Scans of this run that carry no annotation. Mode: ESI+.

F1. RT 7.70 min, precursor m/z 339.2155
strong (>30%): 321.2042 339.2150
medium (5-30%): 146.9950 260.9135 322.2091

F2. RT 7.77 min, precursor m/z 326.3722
strong (>30%): 326.3731
medium (5-30%): 186.2185
weak (<5%): 135.1146 184.2016 187.2212

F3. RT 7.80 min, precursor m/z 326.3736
strong (>30%): 326.3731
medium (5-30%): 186.2188
weak (<5%): 184.2030 187.2200

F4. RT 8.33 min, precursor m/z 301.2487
strong (>30%): 161.1185 170.1227 179.1269 188.1308 301.2477
medium (5-30%): 238.1034

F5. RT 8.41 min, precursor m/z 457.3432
strong (>30%): 457.3427
medium (5-30%): 165.0876 205.1192 337.1992 341.2983
weak (<5%): 319.1918

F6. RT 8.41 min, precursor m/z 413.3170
strong (>30%): 413.3174
medium (5-30%): 149.0939 337.1967
weak (<5%): 189.1221 319.1871

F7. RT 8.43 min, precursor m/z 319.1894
strong (>30%): 319.1893
medium (5-30%): 110.9730 128.9840 168.0440

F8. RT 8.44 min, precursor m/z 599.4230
strong (>30%): 319.1895 337.1988
medium (5-30%): 320.1927 338.2040
weak (<5%): 355.2105

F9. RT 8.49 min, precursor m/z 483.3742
strong (>30%): 483.3727
medium (5-30%): 321.2667 453.3598 465.2286 481.3582

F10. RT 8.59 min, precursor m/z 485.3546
strong (>30%): 485.3531
medium (5-30%): 483.3704
weak (<5%): 465.2283

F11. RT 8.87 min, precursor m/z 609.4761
strong (>30%): 327.2228
medium (5-30%): 328.2262

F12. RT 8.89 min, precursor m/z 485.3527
strong (>30%): 483.3383 485.3531
medium (5-30%): 203.0640 467.3403
weak (<5%): 482.3288 482.3564

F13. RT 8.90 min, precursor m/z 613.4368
strong (>30%): 327.2225 613.4355
medium (5-30%): 328.2257 611.4216
weak (<5%): 115.0836 221.1109 247.1252 317.2066 318.2133 329.2362 351.2972 369.3049 513.3531 611.5278

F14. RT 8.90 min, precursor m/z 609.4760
strong (>30%): 327.2224
medium (5-30%): 328.2266

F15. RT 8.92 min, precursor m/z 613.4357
strong (>30%): 613.4368
medium (5-30%): 115.0855 327.2227 328.2280 332.2885 611.4199
weak (<5%): 247.1281 317.1994 318.2124 329.2283 595.4214 596.4304 611.3552 611.5278

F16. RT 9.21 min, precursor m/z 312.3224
strong (>30%): 312.3221
medium (5-30%): 88.0767
weak (<5%): 310.3122

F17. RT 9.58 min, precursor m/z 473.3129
strong (>30%): 305.1263 361.1891 362.1932
medium (5-30%): 173.0362 249.0645 306.1318 417.2508 471.3237
weak (<5%): 250.0669 418.2579 473.3169

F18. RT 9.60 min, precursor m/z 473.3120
strong (>30%): 305.1273 361.1881
medium (5-30%): 249.0653 306.1311 362.1943 417.2559 418.2542 471.3237

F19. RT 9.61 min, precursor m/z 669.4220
strong (>30%): 669.4232
medium (5-30%): 87.0441 417.2428

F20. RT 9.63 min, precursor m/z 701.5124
strong (>30%): 348.2854 524.4970 560.4948 561.4963 578.5048 658.4692 701.5115
medium (5-30%): 120.9648 164.0065 184.0713 270.2774 538.5129 542.5081 659.4788

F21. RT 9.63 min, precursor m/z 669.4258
strong (>30%): 669.4250
medium (5-30%): 87.0432 204.0839 646.4143
weak (<5%): 646.9256

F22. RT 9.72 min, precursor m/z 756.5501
strong (>30%): 756.5515
weak (<5%): 117.0906 502.3294

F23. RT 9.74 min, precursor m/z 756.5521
strong (>30%): 756.5517

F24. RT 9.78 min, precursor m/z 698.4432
strong (>30%): 698.4438
medium (5-30%): 87.0441 184.0734 250.2511 262.2539 280.2589 348.2869 355.0644 560.4949 561.4976 658.4692 659.4894
weak (<5%): 203.1250 578.5039

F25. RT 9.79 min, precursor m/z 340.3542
strong (>30%): 340.3545
medium (5-30%): 88.0753
weak (<5%): 89.0802

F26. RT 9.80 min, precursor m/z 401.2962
strong (>30%): 401.2959
medium (5-30%): 399.3064
weak (<5%): 399.2673

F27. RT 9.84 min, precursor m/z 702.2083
strong (>30%): 223.0610 299.0594 355.0661 356.0663 359.0247
medium (5-30%): 149.0435 225.0425 281.0486 285.0061 341.0164 357.0647 371.0972 372.0974 429.0837

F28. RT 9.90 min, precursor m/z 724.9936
strong (>30%): 87.0438
medium (5-30%): 117.0933 200.1208 203.1229 261.1710 704.9814 722.5117

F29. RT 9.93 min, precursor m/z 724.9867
strong (>30%): 87.0436
medium (5-30%): 117.0897 203.1285 233.1735 261.1660 704.4633 704.9656 707.4474 722.4296

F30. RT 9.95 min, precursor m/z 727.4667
strong (>30%): 727.4659
medium (5-30%): 87.0437 395.3456 704.4642 724.8001 725.5433
weak (<5%): 145.0916 203.1256 685.4356 724.5079 724.9468

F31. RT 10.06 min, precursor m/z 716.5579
strong (>30%): 264.2651
medium (5-30%): 252.2664 265.2699 282.2775 506.4871 518.4891 519.4925 520.5054 536.4992 537.5030 538.5090 574.5087 672.4894
weak (<5%): 673.4885

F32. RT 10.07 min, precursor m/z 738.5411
strong (>30%): 738.5416
medium (5-30%): 735.4419
weak (<5%): 625.4233 736.4872

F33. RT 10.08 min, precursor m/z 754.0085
strong (>30%): 87.0438 203.1264
medium (5-30%): 81.0315 88.0479 175.1307 261.1674 319.2066 415.3097 733.9880

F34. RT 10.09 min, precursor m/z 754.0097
strong (>30%): 87.0439 203.1238
medium (5-30%): 117.0907 157.1224 258.1628 415.3113 733.4914 751.4882

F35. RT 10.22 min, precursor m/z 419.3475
strong (>30%): 153.0531
medium (5-30%): 154.0561 321.1411 419.3503
weak (<5%): 125.0586 146.9812

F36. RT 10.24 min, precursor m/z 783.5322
strong (>30%): 87.0436
medium (5-30%): 117.0873 145.0860 200.1189 203.1257 341.1890 399.2295 417.2475 467.3115 475.2918 625.4169 783.5385

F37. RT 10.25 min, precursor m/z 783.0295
strong (>30%): 87.0443 203.1272 233.1765
medium (5-30%): 117.0891 319.2035 399.2308 625.4174 762.9962 783.0300

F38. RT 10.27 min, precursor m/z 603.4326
strong (>30%): 324.2000 603.4294
medium (5-30%): 267.1301 323.1899 323.2515 325.2040 583.4570 601.4119 601.5259

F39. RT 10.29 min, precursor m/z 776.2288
strong (>30%): 223.0613 299.0590 355.0661 356.0661 359.0249 371.0979
medium (5-30%): 225.0437 281.0490 285.0078 300.0583 341.0148 357.0641 372.0974 429.0855

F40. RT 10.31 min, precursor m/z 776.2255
strong (>30%): 223.0616 355.0664 356.0676 371.0991
medium (5-30%): 281.0495 285.0079 299.0576 300.0622 341.0148 357.0646 359.0256 372.0983 429.0900 430.0864

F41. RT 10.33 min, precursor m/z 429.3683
strong (>30%): 165.0886 177.0895 429.3698
medium (5-30%): 137.0935 149.0948 163.1087 166.0927 175.1090 179.1049 191.1034 205.1197 219.1351 233.1502 427.2997

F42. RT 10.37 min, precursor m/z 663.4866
strong (>30%): 663.4868
medium (5-30%): 421.2643 429.3265 576.4476 661.4386
weak (<5%): 577.4629 625.4142 626.4010 627.4283

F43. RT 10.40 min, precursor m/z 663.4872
strong (>30%): 663.4881
medium (5-30%): 421.2610 576.4513
weak (<5%): 128.0278 334.2357 422.2672 429.3307 558.4500 577.4590 621.4458 645.4741 661.4386

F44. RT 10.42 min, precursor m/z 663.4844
strong (>30%): 663.4869
medium (5-30%): 421.2631 576.4528
weak (<5%): 334.2318 403.2442 422.2639 558.4434 577.4566 578.4647 594.4971 595.5002 645.4834 646.4752 661.4406

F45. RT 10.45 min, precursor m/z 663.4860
strong (>30%): 663.4857
medium (5-30%): 421.2624 422.2609 576.4533 594.5047
weak (<5%): 334.2293 403.2549 435.2835 577.4575 595.4974 645.4768 646.4792 661.4438 661.5045

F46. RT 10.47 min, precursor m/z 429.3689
strong (>30%): 165.0894
medium (5-30%): 135.0794 137.0948 149.0947 163.1102 166.0929 175.1100 177.0892 191.1044 205.1206 219.1356 429.3687
weak (<5%): 201.1253 233.1523

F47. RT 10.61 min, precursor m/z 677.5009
strong (>30%): 677.5029
medium (5-30%): 435.2792 590.4738
weak (<5%): 128.0302 348.2482 436.2791 572.4541 591.4747 615.4993 659.4921 660.4891 675.4418 675.5175 675.9592

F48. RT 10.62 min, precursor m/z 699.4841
strong (>30%): 119.0841 669.4703 699.4810
medium (5-30%): 226.9499 287.1944 427.2499 457.2599 554.4531 628.4307 670.4758 671.4755
weak (<5%): 312.2346 637.4899 697.3476

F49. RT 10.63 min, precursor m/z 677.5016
strong (>30%): 677.5020
medium (5-30%): 435.2776 590.4696
weak (<5%): 128.0312 348.2523 436.2861 572.4539 591.4745 592.4813 659.4954 660.5142 674.4804 675.4539 675.5320

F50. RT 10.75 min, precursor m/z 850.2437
strong (>30%): 355.0669 356.0676 371.0979
medium (5-30%): 223.0612 281.0485 285.0089 299.0589 341.0138 357.0641 359.0258 372.0977 373.0954 429.0849 430.0890

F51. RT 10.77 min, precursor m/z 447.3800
strong (>30%): 135.0786 163.0727 165.0888
medium (5-30%): 107.0842 139.0749 164.0764 166.0921 181.0839 191.1032 205.1171 399.2300 429.3684 445.2357 447.3849

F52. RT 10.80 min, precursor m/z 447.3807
strong (>30%): 135.0802 163.0747 165.0898
medium (5-30%): 107.0845 136.0808 139.0732 166.0921 177.0900 181.0851 205.1219 429.3672 430.3698 445.2393 447.3763

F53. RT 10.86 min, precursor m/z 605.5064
strong (>30%): 605.5074
medium (5-30%): 323.2524 324.2577 603.4125 603.4880
weak (<5%): 321.2336 323.1887 324.1964 325.2076

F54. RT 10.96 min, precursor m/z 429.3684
strong (>30%): 165.0894
medium (5-30%): 163.1108 164.0819 166.0935 177.0868 191.1048 205.1199 233.1526 427.3014 429.3680
weak (<5%): 137.0970 159.1157 187.1093 219.1382

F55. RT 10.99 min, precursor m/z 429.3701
strong (>30%): 165.0899
medium (5-30%): 149.0946 163.1106 164.0828 166.0914 177.0879 191.1060 205.1216 219.1343 427.3018 429.3696
weak (<5%): 189.1254 233.1447 275.2040

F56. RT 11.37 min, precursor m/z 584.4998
strong (>30%): 304.2589 584.4976
medium (5-30%): 142.9380 164.9186 305.2607 582.3666
weak (<5%): 115.0837 144.9333 166.9165 582.8768

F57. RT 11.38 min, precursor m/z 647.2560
strong (>30%): 142.9381 164.9193
medium (5-30%): 232.9061 511.2752
weak (<5%): 232.8665 234.9035 467.8067 512.2763 645.4766

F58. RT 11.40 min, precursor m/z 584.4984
strong (>30%): 304.2605 584.4978
medium (5-30%): 166.9148 305.2646
weak (<5%): 115.0853 117.9570 144.9337 158.9612 164.9181 582.3720 582.8716

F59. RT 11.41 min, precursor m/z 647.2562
strong (>30%): 142.9371 164.9198 232.9066
medium (5-30%): 166.9147
weak (<5%): 175.1342 511.2813 645.4865

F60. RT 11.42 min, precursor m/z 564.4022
strong (>30%): 564.4002
medium (5-30%): 282.2780 286.1047 298.1053 561.3210 562.3356
weak (<5%): 100.0743 151.0740 158.9609 264.2658 265.2534 283.2765 561.5331 562.3809

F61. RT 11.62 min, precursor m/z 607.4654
strong (>30%): 325.2092 327.2250 607.4643
medium (5-30%): 326.2136 328.2274 604.4102
weak (<5%): 164.9196 329.2318 605.3759

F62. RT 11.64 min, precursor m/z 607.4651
strong (>30%): 325.2086 327.2244 607.4644
medium (5-30%): 326.2140 328.2289 604.4002
weak (<5%): 164.9184 327.1406 329.2350 605.4173

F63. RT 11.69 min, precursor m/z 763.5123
strong (>30%): 101.0706
medium (5-30%): 87.0452 200.1193
weak (<5%): 761.5615

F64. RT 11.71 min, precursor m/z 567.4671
strong (>30%): 567.4714
weak (<5%): 142.9369 282.2858 284.2906 310.3088 564.3783

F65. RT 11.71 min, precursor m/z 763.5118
strong (>30%): 101.0707
medium (5-30%): 763.5075
weak (<5%): 567.4725

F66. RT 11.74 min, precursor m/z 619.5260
strong (>30%): 619.5255
medium (5-30%): 142.9376 158.9956 164.9197 323.2551 324.2618 477.9861 540.0000 617.4224 617.9142
weak (<5%): 173.0071 176.9848 455.9901 617.3453

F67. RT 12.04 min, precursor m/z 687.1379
strong (>30%): 687.1375
medium (5-30%): 409.2640 496.3440 621.4111 685.4358
weak (<5%): 175.1281 671.4424

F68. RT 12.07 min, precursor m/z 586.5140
strong (>30%): 304.2613 586.5146
medium (5-30%): 305.2659
weak (<5%): 158.9656 216.9198 226.9492 243.9420 306.2636

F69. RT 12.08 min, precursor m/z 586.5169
strong (>30%): 304.2602 586.5161
medium (5-30%): 305.2633
weak (<5%): 158.9637

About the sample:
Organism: Mus musculus
MS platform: maXis
Preparation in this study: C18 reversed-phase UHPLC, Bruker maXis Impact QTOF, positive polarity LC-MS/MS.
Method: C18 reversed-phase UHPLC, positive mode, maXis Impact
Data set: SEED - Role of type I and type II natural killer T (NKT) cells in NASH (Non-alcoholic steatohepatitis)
